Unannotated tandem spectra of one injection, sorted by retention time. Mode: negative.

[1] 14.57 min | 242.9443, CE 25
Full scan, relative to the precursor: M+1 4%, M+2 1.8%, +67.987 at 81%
146.9608 266
174.9560 999

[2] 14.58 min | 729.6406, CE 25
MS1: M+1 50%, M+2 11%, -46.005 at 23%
123.0812 244
170.0864 274
231.8105 252
240.9986 263
281.2502 999
282.2529 621
296.7463 260
403.1646 311
532.1581 372

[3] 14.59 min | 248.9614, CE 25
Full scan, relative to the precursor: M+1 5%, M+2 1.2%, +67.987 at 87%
112.9849 999
180.9106 49
180.9730 24

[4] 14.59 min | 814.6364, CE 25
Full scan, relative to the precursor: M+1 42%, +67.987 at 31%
78.9583 24
168.0429 57
253.2172 43
255.2321 23
267.2336 270
281.2497 999
301.9060 34
309.2815 29
337.3133 37
353.3444 75
365.3451 69
367.3602 77
550.4236 40

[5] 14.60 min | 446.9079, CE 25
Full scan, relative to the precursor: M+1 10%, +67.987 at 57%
103.9400 29
124.0795 28
158.9775 33
161.9500 31
174.9559 999
242.9446 431
278.9671 30
432.2431 35

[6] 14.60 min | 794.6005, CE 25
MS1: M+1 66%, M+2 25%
100.9330 155
115.9201 999
126.9047 183
158.9751 845
281.2496 95
611.2350 54
726.5471 56

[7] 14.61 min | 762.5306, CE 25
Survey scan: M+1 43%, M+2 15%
112.9848 70
115.1389 22
126.9044 999
253.2185 49
255.2325 38
421.9198 26
426.0692 29

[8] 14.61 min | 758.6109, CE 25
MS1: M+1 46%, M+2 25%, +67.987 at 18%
98.0185 32
173.1080 37
175.0258 36
227.8965 40
255.2337 999
255.2622 74
281.2509 90
283.2668 60
311.2982 159
339.3287 45
513.2650 34
520.3734 43
758.6118 211

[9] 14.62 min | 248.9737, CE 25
112.9849 999
180.9100 43
248.9740 999

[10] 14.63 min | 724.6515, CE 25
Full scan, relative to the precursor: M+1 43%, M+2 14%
89.0236 999
96.0997 29
121.9403 33
195.0287 33
301.8948 59

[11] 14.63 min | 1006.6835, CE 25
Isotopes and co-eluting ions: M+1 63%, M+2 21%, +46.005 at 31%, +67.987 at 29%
112.9849 999
180.9731 168
282.0802 60
301.9046 149
410.0024 68
591.9494 80

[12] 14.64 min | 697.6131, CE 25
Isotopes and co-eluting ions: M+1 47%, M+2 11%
78.4959 538
164.3452 678
178.8511 720
632.8561 999

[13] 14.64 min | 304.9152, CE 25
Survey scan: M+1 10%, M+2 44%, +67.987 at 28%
146.9608 168
174.9559 999
301.9498 20
304.9133 25

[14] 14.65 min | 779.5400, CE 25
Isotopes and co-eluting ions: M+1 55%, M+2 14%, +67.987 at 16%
103.9197 982
111.8964 268
112.9850 463
123.9461 320
185.9501 416
399.8997 280
479.2665 282
495.3036 343
548.6483 292
627.7065 312
733.5358 874
779.5460 999

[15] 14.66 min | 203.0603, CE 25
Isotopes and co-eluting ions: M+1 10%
114.9379 73
118.9658 90
156.9993 43
158.9980 45
160.8929 58
161.0130 999
203.0604 253

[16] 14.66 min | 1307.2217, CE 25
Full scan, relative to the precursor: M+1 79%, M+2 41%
185.1768 950
301.9566 999
420.9363 967
763.9471 959
959.6700 979

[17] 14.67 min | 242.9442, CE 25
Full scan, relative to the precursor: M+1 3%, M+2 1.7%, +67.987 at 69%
146.9608 259
174.9559 999

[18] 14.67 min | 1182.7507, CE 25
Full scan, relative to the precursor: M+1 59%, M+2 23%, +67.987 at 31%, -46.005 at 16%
101.8545 39
112.9850 999
135.0358 43
174.9561 90
176.1175 47
180.9735 131
195.9026 41
521.4972 45
546.9112 42
845.7449 48
1000.7703 112

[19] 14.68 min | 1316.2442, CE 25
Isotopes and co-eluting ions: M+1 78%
78.3024 966
119.3235 879
273.2459 999
463.3482 960

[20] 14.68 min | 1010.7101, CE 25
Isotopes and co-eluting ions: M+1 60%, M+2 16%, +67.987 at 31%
77.9492 21
104.8484 22
112.9849 999
281.2514 39
424.3286 25

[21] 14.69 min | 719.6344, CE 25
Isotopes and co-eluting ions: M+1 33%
82.9534 496
84.0084 999
148.8092 244
193.8911 284
568.9156 299
678.7786 334

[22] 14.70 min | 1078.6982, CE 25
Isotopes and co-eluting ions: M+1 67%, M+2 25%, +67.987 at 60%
112.9850 999
180.9728 85
187.1488 42
210.9431 41
246.9910 59
301.9464 122
492.0280 43
932.3134 45

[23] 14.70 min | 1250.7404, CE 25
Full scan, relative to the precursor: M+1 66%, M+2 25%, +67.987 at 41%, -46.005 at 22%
110.8454 98
112.9850 999
174.9552 225
242.9452 137
402.1426 135
946.1941 120

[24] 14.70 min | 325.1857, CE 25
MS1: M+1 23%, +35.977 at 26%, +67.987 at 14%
84.9668 30
104.9526 44
189.0081 258
325.1848 999

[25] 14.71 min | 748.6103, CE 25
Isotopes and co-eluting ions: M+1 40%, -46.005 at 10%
112.9849 999
122.1501 25
122.8765 22
134.1672 29
153.9546 26
253.7806 26
329.2518 57
355.8317 29
425.0519 27
688.5489 75

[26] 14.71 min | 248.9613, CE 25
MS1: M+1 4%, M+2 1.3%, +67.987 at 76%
112.9849 999
180.9102 36
180.9730 25

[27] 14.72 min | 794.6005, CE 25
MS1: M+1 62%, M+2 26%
100.9331 129
109.0182 109
111.9140 99
115.9200 999
158.9749 798
193.2353 108
215.9779 164
215.9977 163
273.1987 106
281.2493 171

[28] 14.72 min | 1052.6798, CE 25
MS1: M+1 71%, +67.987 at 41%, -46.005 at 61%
112.9849 999
159.9996 47
171.8325 49
180.9733 73
393.8903 48
983.4545 57

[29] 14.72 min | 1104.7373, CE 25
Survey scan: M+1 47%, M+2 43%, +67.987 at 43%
93.8559 128
102.9560 999
112.9851 275
164.9268 208
360.9806 131

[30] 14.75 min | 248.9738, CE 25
112.9849 999
180.9095 25
180.9731 21
248.9740 731

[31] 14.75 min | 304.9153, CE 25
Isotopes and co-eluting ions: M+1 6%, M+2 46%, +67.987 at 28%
146.9609 174
174.9559 999
304.9159 28

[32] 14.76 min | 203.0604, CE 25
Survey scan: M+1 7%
114.9380 89
115.9201 25
118.9657 93
156.9988 55
158.9971 41
160.8925 42
161.0129 999
175.0651 25
201.0445 25
203.0604 277

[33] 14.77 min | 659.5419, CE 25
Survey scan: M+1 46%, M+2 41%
89.0044 706
257.0503 897
276.1828 843
535.0013 947
618.7967 999

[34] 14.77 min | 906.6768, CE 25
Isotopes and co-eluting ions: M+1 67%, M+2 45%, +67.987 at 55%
168.0433 46
199.0241 43
281.2498 999
303.2336 87
326.8448 43
367.3618 252
457.9154 48
592.4471 47
856.6895 316

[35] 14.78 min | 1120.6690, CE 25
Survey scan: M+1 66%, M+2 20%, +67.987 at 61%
84.9586 40
112.9850 999
180.9733 128
248.9618 56
313.1478 42
427.8234 44
527.4312 39
1114.0314 47

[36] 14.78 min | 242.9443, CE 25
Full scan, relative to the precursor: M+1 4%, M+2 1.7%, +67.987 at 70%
146.9608 255
174.9559 999

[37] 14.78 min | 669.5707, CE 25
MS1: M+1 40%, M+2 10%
114.1987 309
623.6230 999
638.8325 360

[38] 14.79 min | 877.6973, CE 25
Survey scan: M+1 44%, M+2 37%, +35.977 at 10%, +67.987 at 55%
88.9347 53
96.0078 48
155.0412 56
168.0424 165
301.9006 68
305.0710 46
400.0174 52
554.3478 49
827.7025 999

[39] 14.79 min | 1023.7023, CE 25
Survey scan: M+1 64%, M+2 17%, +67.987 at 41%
112.9849 999
180.9729 99
281.2507 53
300.7016 20
301.9051 26
777.8210 23
827.7033 84

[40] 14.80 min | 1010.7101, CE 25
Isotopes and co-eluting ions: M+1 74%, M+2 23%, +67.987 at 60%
112.9850 999
216.8028 37
281.2482 57
313.8669 35
452.2939 40

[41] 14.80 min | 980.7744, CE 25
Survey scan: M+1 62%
112.9853 66
253.2194 167
255.2334 95
281.2141 52
281.2497 999
301.9025 62
803.5165 39
980.7795 286

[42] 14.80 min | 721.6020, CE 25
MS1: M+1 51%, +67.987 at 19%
268.0848 516
301.9032 999
328.8301 508
371.3933 489
385.0770 450

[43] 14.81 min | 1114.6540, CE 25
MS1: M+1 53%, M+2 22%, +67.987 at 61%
112.9851 167
146.9607 163
174.9558 999
215.1878 131
242.9436 116
339.8746 66
488.4953 59
560.1205 62
775.8965 66

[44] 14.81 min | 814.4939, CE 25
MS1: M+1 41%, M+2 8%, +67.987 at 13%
174.9739 123
190.9647 363
253.2175 154
267.2335 187
281.2496 999
287.8782 135
367.3600 143
409.8514 145
413.2383 147
457.2269 670
522.5555 161
688.0386 158
769.4924 241
814.4972 321

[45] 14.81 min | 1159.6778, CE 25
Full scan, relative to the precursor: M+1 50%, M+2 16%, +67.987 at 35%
100.0635 82
112.9850 999
180.9731 231
210.2231 71
248.9612 286
314.1874 96
357.1699 67
495.6791 83
564.7872 83

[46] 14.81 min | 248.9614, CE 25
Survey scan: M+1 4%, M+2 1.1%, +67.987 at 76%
112.9849 999
180.9104 25
180.9730 22

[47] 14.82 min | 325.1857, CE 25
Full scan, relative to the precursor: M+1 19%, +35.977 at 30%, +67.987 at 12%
89.0261 26
90.0513 29
104.9534 24
105.1181 24
146.9607 57
153.8574 26
189.0081 194
325.1851 999

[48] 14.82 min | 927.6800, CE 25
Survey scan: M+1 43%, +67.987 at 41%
112.9849 999
123.0866 114
214.0281 114
214.0493 245
233.9057 91

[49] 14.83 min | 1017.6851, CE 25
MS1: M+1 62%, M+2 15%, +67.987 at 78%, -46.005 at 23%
146.9606 276
150.8165 48
174.9558 999
301.9496 77
456.1223 57

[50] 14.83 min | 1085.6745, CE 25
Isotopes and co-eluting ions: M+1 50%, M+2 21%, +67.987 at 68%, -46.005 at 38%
146.9612 132
174.9559 999
242.9454 105
281.2485 230
327.2327 124
336.2673 48
341.2197 48
550.7895 63

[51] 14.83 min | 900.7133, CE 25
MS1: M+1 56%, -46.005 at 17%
89.0233 436
112.9848 754
211.9519 296
217.8255 412
244.1691 328
279.2361 469
281.2498 552
307.2663 999
342.8018 311
393.4611 360
418.7478 361
514.5601 360
562.5439 329
625.8332 327
694.7589 332
840.6840 830

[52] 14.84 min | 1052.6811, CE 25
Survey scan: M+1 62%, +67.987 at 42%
112.9850 999
178.0807 21
180.9731 84
215.0485 29
215.0678 41
223.8757 22
376.3557 21
435.1567 27
483.0014 23
1006.9222 26

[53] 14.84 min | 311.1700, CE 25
146.9607 105
174.9559 999
242.9446 33
311.1692 192

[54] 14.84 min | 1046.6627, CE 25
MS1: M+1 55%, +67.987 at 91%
101.0232 119
146.9604 245
151.0714 84
174.9561 999
285.7149 84
500.6653 96
1000.7523 104

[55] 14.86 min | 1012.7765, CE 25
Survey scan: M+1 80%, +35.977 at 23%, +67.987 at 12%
77.0345 89
112.9850 171
177.9347 85
229.1975 102
242.1781 82
281.2510 184
283.2444 408
327.2337 999
360.0069 91
550.9987 100
702.5479 169
725.1697 93
1012.7844 679

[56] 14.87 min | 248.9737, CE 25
112.9849 999
180.9102 39
248.9740 832

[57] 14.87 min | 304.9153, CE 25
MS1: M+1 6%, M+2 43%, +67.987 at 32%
146.9608 194
174.9560 999
304.9159 37

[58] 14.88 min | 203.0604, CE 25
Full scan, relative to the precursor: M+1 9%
114.9380 69
118.9656 95
156.9991 51
158.9971 46
160.8922 39
161.0130 999
203.0603 214

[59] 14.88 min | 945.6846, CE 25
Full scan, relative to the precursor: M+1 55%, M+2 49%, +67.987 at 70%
90.9773 90
102.9561 999
301.9497 140
441.0911 93
448.8387 96
827.7046 124

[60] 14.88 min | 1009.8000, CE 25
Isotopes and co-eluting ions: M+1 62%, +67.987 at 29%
78.9583 186
112.9848 519
132.8866 144
168.0441 310
191.9495 142
281.2489 987
282.6866 140
667.5206 976
949.7807 999
953.8016 165

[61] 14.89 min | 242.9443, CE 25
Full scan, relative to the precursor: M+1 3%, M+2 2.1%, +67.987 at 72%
146.9608 260
174.9560 999

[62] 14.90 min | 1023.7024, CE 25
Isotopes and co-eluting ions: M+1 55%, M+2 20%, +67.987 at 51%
112.9850 999
132.1445 27
180.9735 117
182.0840 30
189.8555 31
281.2499 44
554.8478 28
827.7043 129

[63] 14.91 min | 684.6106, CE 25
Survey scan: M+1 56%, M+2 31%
79.5222 999
124.6380 848
174.4062 939
376.3933 921
401.4138 878

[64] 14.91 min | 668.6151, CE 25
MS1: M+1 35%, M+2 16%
79.4987 815
110.1612 936
216.7808 999
356.3751 768

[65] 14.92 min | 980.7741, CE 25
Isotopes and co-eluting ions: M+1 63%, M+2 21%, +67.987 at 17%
112.9850 148
249.9615 82
253.2186 338
279.2332 260
281.2493 999
283.2644 343
383.0974 81
483.8835 79
618.0043 85
670.7903 83
980.7735 402

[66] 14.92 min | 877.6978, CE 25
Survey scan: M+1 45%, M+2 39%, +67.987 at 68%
78.9583 72
129.1337 72
168.0435 263
327.9067 108
608.2449 86
641.3426 77
827.7018 999

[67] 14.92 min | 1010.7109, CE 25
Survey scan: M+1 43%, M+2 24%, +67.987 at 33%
112.9849 999
144.0013 100
165.0362 106
168.0422 176
217.8331 112
281.2494 317
282.2518 150
378.7875 101
494.8630 98
557.5763 109
667.5250 163
668.5243 312
950.7712 452

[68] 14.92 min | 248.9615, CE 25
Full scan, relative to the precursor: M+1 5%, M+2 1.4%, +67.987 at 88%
112.9849 999
180.9105 36

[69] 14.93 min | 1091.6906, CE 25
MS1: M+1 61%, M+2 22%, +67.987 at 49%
80.9074 56
81.0306 62
112.9851 999
180.9734 122
248.9632 67
669.7834 60

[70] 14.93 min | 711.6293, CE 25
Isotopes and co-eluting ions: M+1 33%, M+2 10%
88.0259 993
93.5417 999
138.7604 906
173.5828 865
207.3672 866
353.4510 954

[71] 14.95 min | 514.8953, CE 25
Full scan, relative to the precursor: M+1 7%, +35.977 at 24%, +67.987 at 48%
102.9722 46
174.9560 999
242.9438 709

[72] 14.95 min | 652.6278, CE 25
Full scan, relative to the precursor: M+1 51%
84.9954 440
124.1007 455
215.1966 999
646.7463 520

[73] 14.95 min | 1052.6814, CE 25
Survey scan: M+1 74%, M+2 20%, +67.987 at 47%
112.9850 999
180.9740 58
216.2538 112
395.0768 58
594.7106 72
624.3955 64
913.8044 58

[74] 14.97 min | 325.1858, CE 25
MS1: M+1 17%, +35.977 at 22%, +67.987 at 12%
104.9529 45
109.9744 24
129.0873 24
146.9604 50
174.9554 32
189.0082 269
325.1850 999

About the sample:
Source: Homo sapiens
Instrument: ABI Sciex 6600 TripleTOF
Sample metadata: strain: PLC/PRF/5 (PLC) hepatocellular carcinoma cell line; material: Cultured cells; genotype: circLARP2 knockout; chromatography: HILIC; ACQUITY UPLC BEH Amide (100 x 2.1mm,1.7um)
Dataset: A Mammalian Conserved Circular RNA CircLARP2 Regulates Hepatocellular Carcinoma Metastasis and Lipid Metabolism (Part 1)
